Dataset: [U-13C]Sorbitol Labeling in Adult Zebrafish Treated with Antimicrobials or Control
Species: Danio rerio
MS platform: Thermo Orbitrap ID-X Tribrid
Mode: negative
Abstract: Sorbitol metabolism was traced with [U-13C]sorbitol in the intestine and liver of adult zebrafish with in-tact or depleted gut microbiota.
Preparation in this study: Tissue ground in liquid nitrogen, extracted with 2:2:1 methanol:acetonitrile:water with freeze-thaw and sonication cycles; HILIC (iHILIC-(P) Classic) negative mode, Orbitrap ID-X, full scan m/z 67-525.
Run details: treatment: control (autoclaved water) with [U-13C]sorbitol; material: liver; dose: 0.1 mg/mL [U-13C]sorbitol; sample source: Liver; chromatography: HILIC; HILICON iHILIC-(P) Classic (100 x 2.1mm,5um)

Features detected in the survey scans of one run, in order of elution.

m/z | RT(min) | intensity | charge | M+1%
284.269 | 1.96 | 6.3e3 | - | -
842.591 | 1.96 | 4.8e3 | 1 | 54
185.010 | 1.96 | 3.9e3 | - | -
85.999 | 1.96 | 3.8e3 | - | -
818.592 | 1.97 | 2.9e4 | 1 | 52
864.576 | 1.97 | 2.7e4 | 1 | 56
172.958 | 1.97 | 1.7e4 | - | -
816.576 | 1.97 | 1.4e4 | 1 | 40
890.591 | 1.97 | 7.0e3 | 1 | 47
534.310 | 1.97 | 6.1e3 | - | -
102.056 | 1.97 | 5.6e3 | - | -
232.979 | 1.97 | 5.4e3 | - | -
83.025 | 1.97 | 5.2e3 | - | -
94.990 | 1.97 | 5.1e3 | - | -
846.622 | 1.97 | 3.8e3 | - | -
535.301 | 1.97 | 3.4e3 | - | -
95.980 | 1.97 | 3.4e3 | - | -
355.187 | 1.97 | 3.1e3 | - | -
96.970 | 1.98 | 9.4e4 | - | -
217.003 | 1.98 | 8.9e4 | 1 | 2
270.102 | 1.98 | 4.4e4 | 1 | 8
531.324 | 1.98 | 1.2e4 | 1 | 32
174.956 | 1.98 | 7.2e3 | - | -
166.054 | 1.98 | 6.0e3 | - | -
153.473 | 1.98 | 4.5e3 | - | -
115.077 | 1.98 | 4.3e3 | - | -
146.046 | 1.98 | 3.5e3 | - | -
180.033 | 1.99 | 3.4e4 | 1 | 6
115.040 | 1.99 | 2.1e4 | - | -
117.019 | 1.99 | 7.9e3 | - | -
223.020 | 1.99 | 6.0e3 | - | -
243.011 | 1.99 | 5.1e3 | - | -
888.576 | 1.99 | 4.8e3 | 1 | 51
532.280 | 1.99 | 4.1e3 | - | -
201.114 | 1.99 | 3.2e3 | - | -
113.061 | 2.00 | 7.2e3 | - | -
844.607 | 2.00 | 5.6e3 | 1 | 46
151.043 | 2.01 | 1.9e4 | - | -
121.031 | 2.01 | 1.2e4 | - | -
169.098 | 2.01 | 1.1e4 | - | -
136.991 | 2.01 | 9.1e3 | - | -
78.959 | 2.02 | 4.4e4 | - | -
171.140 | 2.02 | 3.9e3 | - | -
279.234 | 2.02 | 7.0e3 | - | -
199.172 | 2.02 | 3.6e3 | - | -
113.061 | 2.02 | 3.2e3 | - | -
169.017 | 2.03 | 5.6e3 | - | -
189.114 | 2.03 | 3.5e3 | - | -
817.558 | 2.03 | 3.5e3 | - | -
147.030 | 2.04 | 7.4e3 | - | -
242.178 | 2.04 | 6.8e3 | - | -
128.036 | 2.04 | 5.2e3 | - | -
105.019 | 2.04 | 4.2e3 | - | -
105.970 | 2.04 | 4.0e3 | - | -
240.971 | 2.04 | 3.6e3 | - | -
514.285 | 2.05 | 4.9e4 | - | -
88.004 | 2.05 | 4.7e3 | - | -
245.050 | 2.05 | 3.2e3 | - | -
233.156 | 2.05 | 3.2e3 | - | -
532.285 | 2.05 | 3.0e3 | - | -
171.067 | 2.06 | 5.0e3 | - | -
75.009 | 2.06 | 4.7e3 | - | -
234.080 | 2.06 | 3.8e3 | - | -
531.338 | 2.06 | 3.2e3 | - | -
531.324 | 2.07 | 1.4e4 | 1 | 31
816.554 | 2.07 | 6.3e3 | - | -
68.996 | 2.07 | 6.1e3 | - | -
747.517 | 2.07 | 5.9e3 | 1 | 46
130.945 | 2.07 | 5.3e3 | - | -
174.988 | 2.07 | 4.1e3 | - | -
389.164 | 2.07 | 4.0e3 | - | -
804.554 | 2.07 | 3.5e3 | 1 | 69
815.543 | 2.07 | 3.2e3 | - | -
121.031 | 2.08 | 1.3e4 | - | -
101.025 | 2.08 | 5.6e3 | - | -
241.217 | 2.08 | 4.7e3 | - | -
793.556 | 2.08 | 4.6e3 | - | -
172.106 | 2.08 | 3.7e3 | - | -
341.270 | 2.08 | 3.3e3 | - | -
115.076 | 2.08 | 1.2e4 | - | -
248.080 | 2.08 | 5.5e3 | - | -
172.996 | 2.08 | 4.3e3 | - | -
298.156 | 2.08 | 3.5e3 | - | -
129.092 | 2.09 | 7.8e3 | - | -
88.004 | 2.09 | 7.5e3 | - | -
167.071 | 2.09 | 5.3e3 | - | -
116.035 | 2.09 | 4.8e3 | - | -
202.026 | 2.09 | 3.8e3 | - | -
143.021 | 2.09 | 3.7e3 | - | -
201.149 | 2.09 | 3.5e3 | - | -
309.173 | 2.09 | 3.5e3 | - | -
119.037 | 2.10 | 2.0e4 | - | -
789.527 | 2.10 | 1.8e4 | - | -
792.548 | 2.10 | 1.4e4 | - | -
746.513 | 2.10 | 1.1e4 | - | -
201.025 | 2.10 | 1.0e4 | - | -
211.061 | 2.10 | 7.7e3 | - | -
99.045 | 2.10 | 5.4e3 | - | -
135.945 | 2.10 | 5.2e3 | - | -
173.423 | 2.10 | 5.0e3 | - | -
120.035 | 2.10 | 3.3e3 | - | -
776.524 | 2.11 | 9.7e3 | 1 | 56
186.113 | 2.11 | 3.6e3 | - | -
814.539 | 2.12 | 5.2e3 | - | -
157.006 | 2.12 | 5.2e3 | - | -
397.352 | 2.12 | 3.1e3 | - | -
788.523 | 2.13 | 3.7e4 | - | -
131.035 | 2.13 | 1.4e4 | - | -
742.539 | 2.13 | 1.1e4 | 1 | 49
227.203 | 2.13 | 5.8e3 | - | -
119.031 | 2.13 | 5.3e3 | - | -
167.072 | 2.13 | 3.9e3 | - | -
83.025 | 2.13 | 3.7e3 | - | -
531.338 | 2.13 | 3.2e3 | - | -
80.917 | 2.13 | 3.0e3 | - | -
171.103 | 2.14 | 6.8e4 | - | -
786.508 | 2.14 | 2.0e4 | 1 | 45
765.527 | 2.14 | 1.7e4 | 1 | 70
130.944 | 2.14 | 9.4e3 | - | -
265.147 | 2.14 | 8.4e3 | - | -
147.030 | 2.14 | 7.8e3 | - | -
744.555 | 2.14 | 6.4e3 | - | -
390.294 | 2.14 | 5.0e3 | - | -
211.062 | 2.14 | 4.4e3 | - | -
793.558 | 2.14 | 4.1e3 | - | -
175.062 | 2.14 | 4.0e3 | - | -
101.061 | 2.14 | 3.8e3 | - | -
116.036 | 2.14 | 3.7e3 | - | -
532.326 | 2.14 | 3.2e3 | - | -
151.043 | 2.15 | 6.9e4 | 1 | 4
441.224 | 2.15 | 8.2e3 | - | -
352.213 | 2.15 | 7.9e3 | - | -
717.527 | 2.15 | 6.0e3 | - | -
379.252 | 2.15 | 5.5e3 | - | -
740.524 | 2.15 | 5.4e3 | - | -
114.935 | 2.15 | 4.8e3 | - | -
116.072 | 2.15 | 4.5e3 | - | -
218.006 | 2.15 | 3.4e3 | - | -
279.234 | 2.15 | 5.7e3 | - | -
88.004 | 2.15 | 5.7e3 | - | -
159.067 | 2.15 | 4.6e3 | - | -
233.156 | 2.15 | 3.1e3 | - | -
165.019 | 2.15 | 3.1e3 | - | -
256.236 | 2.16 | 1.8e4 | - | -
243.011 | 2.16 | 7.7e3 | - | -
745.559 | 2.16 | 3.2e3 | - | -
141.020 | 2.17 | 1.2e4 | - | -
155.005 | 2.17 | 9.9e3 | - | -
172.996 | 2.17 | 8.1e3 | - | -
166.054 | 2.17 | 4.4e3 | - | -
172.996 | 2.18 | 6.4e3 | - | -
767.543 | 2.18 | 6.0e3 | - | -
93.034 | 2.18 | 5.2e3 | - | -
119.031 | 2.18 | 3.6e3 | - | -
173.083 | 2.18 | 3.6e3 | - | -
715.512 | 2.18 | 3.4e3 | - | -
199.099 | 2.18 | 3.4e3 | - | -
125.035 | 2.18 | 3.4e3 | - | -
138.019 | 2.18 | 3.3e3 | - | -
227.201 | 2.19 | 7.8e3 | - | -
171.067 | 2.19 | 4.4e3 | - | -
93.035 | 2.19 | 3.6e3 | - | -
146.046 | 2.19 | 3.6e3 | - | -
716.524 | 2.20 | 1.3e4 | - | -
154.998 | 2.20 | 5.2e3 | - | -
527.306 | 2.20 | 3.2e3 | - | -
283.265 | 2.21 | 1.0e5 | - | -
714.509 | 2.21 | 8.5e3 | - | -
112.989 | 2.22 | 7.4e3 | - | -
128.036 | 2.22 | 5.3e3 | - | -
155.006 | 2.23 | 8.8e3 | - | -
871.691 | 2.23 | 8.4e3 | 1 | 63
351.221 | 2.23 | 7.6e3 | - | -
295.191 | 2.23 | 5.5e3 | - | -
116.931 | 2.23 | 4.7e3 | - | -
179.046 | 2.23 | 2.1e4 | - | -
169.099 | 2.23 | 4.8e3 | - | -
221.154 | 2.23 | 4.6e3 | - | -
100.934 | 2.23 | 4.5e3 | - | -
201.027 | 2.23 | 3.8e3 | - | -
741.527 | 2.23 | 3.1e3 | - | -
141.022 | 2.23 | 3.0e3 | - | -
389.291 | 2.24 | 2.2e4 | - | -
183.102 | 2.24 | 1.1e4 | - | -
121.041 | 2.24 | 3.2e3 | - | -
417.322 | 2.25 | 2.7e4 | 1 | 25
396.348 | 2.25 | 8.1e3 | - | -
799.598 | 2.25 | 7.1e3 | 1 | 52
723.479 | 2.26 | 1.0e5 | 2 | 75
761.582 | 2.26 | 9.3e4 | 1 | 46
737.495 | 2.26 | 8.6e4 | 2 | 81
748.486 | 2.26 | 4.8e4 | 2 | 78
736.488 | 2.26 | 3.6e4 | 2 | 81
747.480 | 2.26 | 3.0e4 | 2 | 87
761.495 | 2.26 | 1.8e4 | 2 | 64
735.981 | 2.26 | 1.5e4 | - | -
711.980 | 2.26 | 1.3e4 | - | -
734.973 | 2.26 | 8.0e3 | - | -
177.092 | 2.26 | 7.3e3 | - | -
760.488 | 2.26 | 7.2e3 | 2 | 86
